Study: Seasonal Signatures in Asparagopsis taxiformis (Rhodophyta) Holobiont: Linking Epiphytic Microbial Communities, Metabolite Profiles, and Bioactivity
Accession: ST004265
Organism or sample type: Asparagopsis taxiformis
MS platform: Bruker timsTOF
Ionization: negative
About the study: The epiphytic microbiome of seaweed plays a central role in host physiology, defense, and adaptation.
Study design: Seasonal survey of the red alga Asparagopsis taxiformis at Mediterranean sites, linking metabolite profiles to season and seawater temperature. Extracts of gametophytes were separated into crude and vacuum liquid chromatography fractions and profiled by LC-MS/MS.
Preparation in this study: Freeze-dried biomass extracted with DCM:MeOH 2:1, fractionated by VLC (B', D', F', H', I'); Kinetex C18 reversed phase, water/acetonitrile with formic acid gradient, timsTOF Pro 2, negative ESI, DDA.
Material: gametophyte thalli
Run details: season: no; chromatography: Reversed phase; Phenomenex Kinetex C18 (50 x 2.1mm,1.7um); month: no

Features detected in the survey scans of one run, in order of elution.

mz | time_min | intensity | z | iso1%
253.0932 | 0.45 | 7.2e5 | 1 | 10
141.0170 | 0.45 | 6.9e5 | - | -
313.1146 | 0.45 | 5.2e4 | - | -
199.9930 | 0.45 | 2.0e4 | - | -
201.9909 | 0.45 | 2.0e4 | - | -
127.0016 | 0.45 | 1.9e4 | - | -
160.8432 | 0.45 | 1.3e4 | - | -
146.0460 | 0.45 | 8.0e3 | - | -
162.8406 | 0.45 | 6.6e3 | - | -
158.8451 | 0.45 | 5.6e3 | - | -
168.0332 | 0.45 | 5.6e3 | - | -
161.0457 | 0.45 | 4.8e3 | - | -
159.0323 | 0.45 | 4.2e3 | - | -
300.9397 | 0.45 | 4.1e3 | - | -
182.8251 | 0.48 | 5.4e5 | - | -
333.0195 | 0.48 | 3.8e5 | 1 | 9
138.8753 | 0.48 | 3.6e5 | - | -
180.8272 | 0.48 | 2.9e5 | - | -
184.8230 | 0.48 | 2.8e5 | - | -
136.8776 | 0.48 | 2.5e5 | - | -
124.9915 | 0.48 | 2.0e5 | 1 | 2
289.0701 | 0.48 | 1.9e5 | 1 | 10
116.9726 | 0.48 | 1.5e5 | - | -
223.0204 | 0.48 | 8.5e4 | - | -
392.9757 | 0.48 | 7.9e4 | 1 | 10
140.8726 | 0.48 | 7.9e4 | - | -
162.9201 | 0.48 | 7.5e4 | - | -
436.9255 | 0.48 | 7.3e4 | - | -
390.9780 | 0.48 | 6.1e4 | 1 | 11
240.7839 | 0.48 | 5.9e4 | - | -
196.8340 | 0.48 | 5.7e4 | - | -
242.7815 | 0.48 | 4.4e4 | - | -
154.9319 | 0.48 | 3.9e4 | 1 | 6
438.9237 | 0.48 | 3.7e4 | - | -
434.9274 | 0.48 | 3.7e4 | - | -
194.8362 | 0.48 | 3.6e4 | - | -
347.0286 | 0.48 | 3.6e4 | - | -
298.7424 | 0.48 | 3.1e4 | - | -
254.7928 | 0.48 | 3.0e4 | - | -
358.6986 | 0.48 | 2.8e4 | - | -
163.8967 | 0.48 | 2.7e4 | - | -
165.8947 | 0.48 | 2.6e4 | - | -
238.7861 | 0.48 | 2.6e4 | - | -
356.7009 | 0.48 | 2.5e4 | - | -
300.7401 | 0.48 | 2.5e4 | - | -
349.0256 | 0.48 | 2.3e4 | - | -
402.6481 | 0.48 | 2.3e4 | - | -
286.7316 | 0.48 | 2.2e4 | - | -
220.8785 | 0.48 | 2.2e4 | - | -
284.7337 | 0.48 | 2.1e4 | - | -
344.6896 | 0.48 | 2.0e4 | - | -
256.7899 | 0.48 | 1.9e4 | - | -
228.8977 | 0.48 | 1.9e4 | - | -
342.6923 | 0.48 | 1.7e4 | - | -
226.8999 | 0.48 | 1.7e4 | - | -
124.0076 | 0.48 | 1.7e4 | - | -
218.8809 | 0.48 | 1.7e4 | - | -
400.6505 | 0.48 | 1.6e4 | - | -
252.7955 | 0.48 | 1.6e4 | - | -
244.9233 | 0.48 | 1.6e4 | - | -
404.6458 | 0.48 | 1.5e4 | - | -
278.8376 | 0.48 | 1.4e4 | - | -
242.9255 | 0.48 | 1.4e4 | - | -
647.0763 | 0.48 | 1.4e4 | - | -
387.0265 | 0.48 | 1.3e4 | - | -
243.0991 | 0.48 | 1.2e4 | - | -
360.6960 | 0.48 | 1.2e4 | - | -
296.7451 | 0.48 | 1.2e4 | - | -
446.5982 | 0.48 | 1.2e4 | - | -
302.8820 | 0.48 | 1.2e4 | - | -
276.8399 | 0.48 | 1.1e4 | - | -
360.8407 | 0.48 | 1.0e4 | - | -
645.0788 | 0.48 | 1.0e4 | - | -
494.8827 | 0.48 | 9.5e3 | - | -
110.9758 | 0.48 | 8.9e3 | - | -
300.8837 | 0.48 | 8.8e3 | - | -
448.5958 | 0.48 | 8.7e3 | - | -
326.9269 | 0.48 | 8.7e3 | - | -
198.7989 | 0.48 | 8.5e3 | - | -
354.7035 | 0.48 | 8.4e3 | - | -
346.6876 | 0.48 | 8.4e3 | - | -
380.7457 | 0.48 | 8.2e3 | - | -
244.7787 | 0.48 | 7.9e3 | - | -
282.7360 | 0.48 | 7.4e3 | - | -
448.9358 | 0.48 | 6.8e3 | - | -
324.9287 | 0.48 | 6.6e3 | - | -
358.8435 | 0.48 | 6.6e3 | - | -
119.9471 | 0.48 | 6.6e3 | - | -
444.5999 | 0.48 | 6.2e3 | - | -
176.8367 | 0.48 | 5.9e3 | - | -
106.9808 | 0.48 | 5.7e3 | - | -
334.7993 | 0.48 | 5.3e3 | - | -
152.8515 | 0.48 | 5.1e3 | - | -
492.8854 | 0.48 | 4.5e3 | - | -
538.8331 | 0.48 | 4.3e3 | - | -
172.8432 | 0.51 | 1.7e6 | 1 | 1
170.8451 | 0.51 | 8.6e5 | 1 | 1
218.8313 | 0.51 | 7.6e5 | 1 | 1
216.8331 | 0.51 | 5.4e5 | - | -
214.8351 | 0.51 | 2.7e5 | - | -
146.9492 | 0.51 | 2.1e5 | 1 | 4
264.8195 | 0.51 | 1.7e5 | - | -
262.8215 | 0.51 | 1.6e5 | - | -
160.9221 | 0.51 | 8.5e4 | - | -
128.8933 | 0.51 | 8.1e4 | - | -
320.7395 | 0.51 | 4.7e4 | - | -
318.7414 | 0.51 | 4.6e4 | - | -
366.7280 | 0.51 | 2.9e4 | - | -
160.9644 | 0.51 | 2.4e4 | - | -
274.7919 | 0.51 | 2.4e4 | - | -
228.8332 | 0.51 | 2.2e4 | - | -
130.8903 | 0.51 | 2.1e4 | - | -
174.8815 | 0.51 | 2.1e4 | - | -
120.9514 | 0.51 | 1.8e4 | - | -
322.7373 | 0.51 | 1.8e4 | - | -
224.8782 | 0.51 | 1.7e4 | - | -
118.9129 | 0.51 | 1.7e4 | - | -
316.7442 | 0.51 | 1.7e4 | - | -
194.9259 | 0.51 | 1.5e4 | - | -
310.8078 | 0.51 | 1.5e4 | - | -
364.7302 | 0.51 | 1.4e4 | - | -
128.9331 | 0.51 | 1.4e4 | - | -
152.0389 | 0.51 | 1.3e4 | - | -
368.7261 | 0.51 | 1.3e4 | - | -
298.8359 | 0.51 | 1.3e4 | - | -
300.8327 | 0.51 | 1.1e4 | - | -
371.0724 | 0.51 | 1.0e4 | - | -
230.8313 | 0.51 | 1.0e4 | - | -
196.9230 | 0.51 | 1.0e4 | - | -
304.8050 | 0.51 | 9.8e3 | - | -
242.8327 | 0.51 | 9.7e3 | - | -
272.7943 | 0.51 | 9.6e3 | - | -
162.9617 | 0.51 | 8.5e3 | - | -
200.8807 | 0.51 | 8.3e3 | - | -
103.0038 | 0.51 | 7.9e3 | - | -
306.8025 | 0.51 | 7.8e3 | - | -
158.9493 | 0.51 | 7.5e3 | - | -
154.8494 | 0.51 | 6.8e3 | - | -
322.9889 | 0.51 | 6.5e3 | - | -
507.1935 | 0.51 | 6.4e3 | - | -
276.8201 | 0.51 | 6.2e3 | - | -
130.9540 | 0.51 | 6.0e3 | - | -
196.0285 | 0.51 | 5.7e3 | - | -
344.8262 | 0.51 | 5.6e3 | - | -
274.8217 | 0.51 | 5.6e3 | - | -
204.9124 | 0.51 | 5.5e3 | - | -
240.8737 | 0.51 | 5.1e3 | - | -
447.0347 | 0.51 | 5.0e3 | - | -
236.9367 | 0.51 | 4.8e3 | - | -
304.7858 | 0.51 | 4.7e3 | - | -
254.8461 | 0.51 | 4.6e3 | - | -
300.7903 | 0.51 | 4.4e3 | - | -
351.0220 | 0.51 | 4.4e3 | - | -
126.0561 | 0.51 | 4.1e3 | - | -
200.7972 | 0.51 | 4.0e3 | - | -
126.9050 | 0.54 | 9.5e5 | - | -
118.9542 | 0.54 | 5.5e4 | - | -
266.8178 | 0.54 | 4.9e4 | - | -
190.8988 | 0.54 | 4.7e4 | - | -
192.8968 | 0.54 | 4.4e4 | - | -
198.8839 | 0.54 | 2.1e4 | - | -
381.0059 | 0.54 | 1.7e4 | - | -
152.9368 | 0.54 | 1.7e4 | 1 | 14
120.9110 | 0.54 | 1.5e4 | - | -
184.8638 | 0.54 | 1.3e4 | - | -
196.8862 | 0.54 | 1.3e4 | - | -
346.7785 | 0.54 | 1.2e4 | - | -
311.0408 | 0.54 | 1.2e4 | - | -
344.7808 | 0.54 | 1.2e4 | - | -
311.0513 | 0.54 | 1.1e4 | - | -
258.9842 | 0.54 | 9.2e3 | - | -
365.0322 | 0.54 | 7.8e3 | - | -
346.7380 | 0.54 | 7.6e3 | - | -
348.7354 | 0.54 | 7.2e3 | - | -
355.0003 | 0.54 | 7.1e3 | - | -
218.7896 | 0.54 | 7.1e3 | - | -
302.7877 | 0.54 | 7.0e3 | - | -
356.9983 | 0.54 | 7.0e3 | - | -
302.8307 | 0.54 | 6.8e3 | - | -
499.0899 | 0.54 | 6.7e3 | - | -
164.9013 | 0.54 | 6.7e3 | - | -
418.7810 | 0.54 | 6.7e3 | - | -
420.7792 | 0.54 | 6.3e3 | - | -
313.0370 | 0.54 | 5.2e3 | - | -
260.9821 | 0.54 | 5.0e3 | - | -
267.0737 | 0.54 | 4.9e3 | - | -
240.8356 | 0.54 | 4.7e3 | - | -
340.8968 | 0.54 | 4.6e3 | - | -
186.8608 | 0.54 | 4.5e3 | - | -
342.7831 | 0.54 | 4.3e3 | - | -
348.7766 | 0.54 | 4.3e3 | - | -
304.9321 | 0.54 | 4.1e3 | - | -
475.0464 | 0.54 | 4.0e3 | - | -
228.8135 | 0.57 | 5.1e4 | - | -
230.8114 | 0.57 | 4.6e4 | - | -
176.9813 | 0.57 | 4.0e4 | 1 | 13
283.0292 | 0.57 | 2.7e4 | 1 | 24
335.0847 | 0.57 | 2.3e4 | 1 | 26
220.9309 | 0.57 | 1.4e4 | - | -
222.9288 | 0.57 | 1.4e4 | - | -
